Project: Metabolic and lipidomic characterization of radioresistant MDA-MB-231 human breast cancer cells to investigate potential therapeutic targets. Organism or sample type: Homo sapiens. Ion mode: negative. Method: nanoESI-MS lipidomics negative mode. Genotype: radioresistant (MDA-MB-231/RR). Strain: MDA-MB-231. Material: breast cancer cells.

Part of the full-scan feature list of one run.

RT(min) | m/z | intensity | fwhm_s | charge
1.59 | 598.3 | 4.6e3 | 8 | -
1.59 | 757.9 | 4.4e3 | 4 | -
1.59 | 666.2 | 4.2e3 | 4 | -
1.59 | 762.5 | 3.1e3 | 2 | -
1.59 | 1038.9 | 3.0e3 | 2 | -
1.59 | 561.7 | 6.9e3 | 11 | -
1.59 | 560.9 | 6.2e3 | 1 | -
1.59 | 785.2 | 5.9e3 | 2 | -
1.59 | 592.2 | 5.9e3 | 6 | 1
1.59 | 835.7 | 4.4e3 | 5 | -
1.59 | 550.0 | 4.3e3 | 10 | -
1.59 | 747.7 | 6.9e3 | 1 | -
1.59 | 607.6 | 3.8e3 | 2 | -
1.59 | 591.4 | 3.0e3 | 8 | -
1.59 | 1040.6 | 2.9e3 | 6 | -
1.59 | 557.0 | 5.4e3 | 8 | -
1.59 | 805.2 | 3.5e3 | 5 | -
1.59 | 745.5 | 3.2e3 | 7 | -
1.59 | 632.7 | 3.2e3 | 8 | -
1.60 | 559.1 | 7.0e3 | 6 | -
1.60 | 509.0 | 4.5e3 | 11 | -
1.60 | 539.1 | 6.0e3 | 8 | -
1.60 | 577.1 | 3.5e3 | 6 | -
1.60 | 833.8 | 2.9e3 | 6 | -
1.60 | 606.6 | 5.0e3 | 9 | -
1.60 | 886.4 | 4.6e3 | 1 | -
1.60 | 1067.4 | 3.5e3 | 6 | 1
1.61 | 539.3 | 4.9e3 | 1 | -
1.61 | 538.0 | 4.6e3 | 4 | -
1.61 | 511.2 | 4.1e3 | 10 | -
1.61 | 588.9 | 3.8e3 | 4 | -
1.61 | 836.5 | 3.2e3 | 3 | 1
1.61 | 635.9 | 3.0e3 | 7 | -
1.61 | 758.2 | 4.7e3 | 9 | -
1.61 | 552.2 | 4.3e3 | 10 | -
1.61 | 863.6 | 3.9e3 | 4 | 1
1.61 | 775.5 | 3.1e3 | 7 | -
1.61 | 832.0 | 3.0e3 | 5 | -
1.61 | 742.5 | 2.9e3 | 5 | -
1.61 | 873.7 | 2.8e3 | 1 | 1
1.61 | 887.6 | 6.7e3 | 4 | -
1.61 | 597.1 | 5.2e3 | 5 | -
1.61 | 581.9 | 4.9e3 | 4 | -
1.61 | 576.1 | 4.7e3 | 7 | -
1.61 | 819.5 | 3.8e3 | 1 | -
1.61 | 722.6 | 3.6e3 | 8 | -
1.61 | 748.3 | 3.6e3 | 2 | -
1.61 | 581.4 | 3.3e3 | 2 | -
1.61 | 832.4 | 3.2e3 | 6 | -
1.61 | 791.4 | 2.8e3 | 5 | -
1.61 | 549.3 | 2.8e3 | 5 | -
1.61 | 580.1 | 5.0e3 | 6 | -
1.61 | 639.7 | 4.3e3 | 4 | -
1.61 | 809.7 | 3.3e3 | 1 | -
1.61 | 627.2 | 2.8e3 | 2 | -
1.61 | 561.5 | 6.4e3 | 3 | -
1.61 | 618.1 | 3.6e3 | 5 | -
1.61 | 1062.6 | 3.5e3 | 2 | 1
1.61 | 630.4 | 3.3e3 | 2 | -
1.61 | 576.8 | 3.1e3 | 6 | -
1.62 | 809.1 | 4.9e3 | 5 | 1
1.62 | 834.7 | 3.3e3 | 2 | -
1.62 | 1030.2 | 3.2e3 | 9 | -
1.62 | 1041.5 | 3.0e3 | 6 | -
1.62 | 632.8 | 3.0e3 | 2 | -
1.62 | 642.3 | 2.8e3 | 9 | -
1.62 | 560.1 | 5.4e3 | 6 | -
1.62 | 790.7 | 3.6e3 | 1 | -
1.62 | 762.2 | 3.1e3 | 11 | 1
1.62 | 641.1 | 3.0e3 | 8 | -
1.62 | 744.5 | 2.8e3 | 1 | -
1.62 | 1091.6 | 2.8e3 | 2 | 1
1.62 | 807.2 | 5.5e3 | 2 | -
1.62 | 783.8 | 4.5e3 | 10 | -
1.62 | 776.4 | 3.1e3 | 4 | -
1.62 | 744.5 | 2.9e3 | 6 | -
1.62 | 718.6 | 5.5e3 | 6 | -
1.62 | 666.2 | 5.5e3 | 2 | 1
1.62 | 559.9 | 5.4e3 | 14 | -
1.62 | 886.6 | 5.4e3 | 9 | 1
1.62 | 582.1 | 4.3e3 | 1 | -
1.62 | 1063.8 | 3.1e3 | 1 | -
1.62 | 883.5 | 3.1e3 | 3 | -
1.62 | 615.6 | 5.1e3 | 3 | -
1.62 | 630.9 | 4.0e3 | 11 | -
1.62 | 819.4 | 3.6e3 | 5 | 1
1.62 | 512.2 | 2.8e3 | 9 | -
1.63 | 887.0 | 3.7e3 | 1 | -
1.63 | 623.3 | 3.1e3 | 8 | -
1.63 | 578.8 | 3.0e3 | 3 | -
1.63 | 625.7 | 2.8e3 | 5 | 1
1.63 | 719.5 | 4.6e3 | 5 | -
1.63 | 1062.0 | 3.4e3 | 6 | -
1.63 | 746.5 | 2.9e3 | 5 | -
1.63 | 1095.8 | 2.8e3 | 2 | -
1.63 | 592.2 | 5.8e3 | 6 | -
1.63 | 630.8 | 3.8e3 | 6 | -
1.63 | 634.0 | 2.8e3 | 11 | -
1.63 | 767.5 | 2.8e3 | 4 | -
1.63 | 750.5 | 4.6e3 | 7 | -
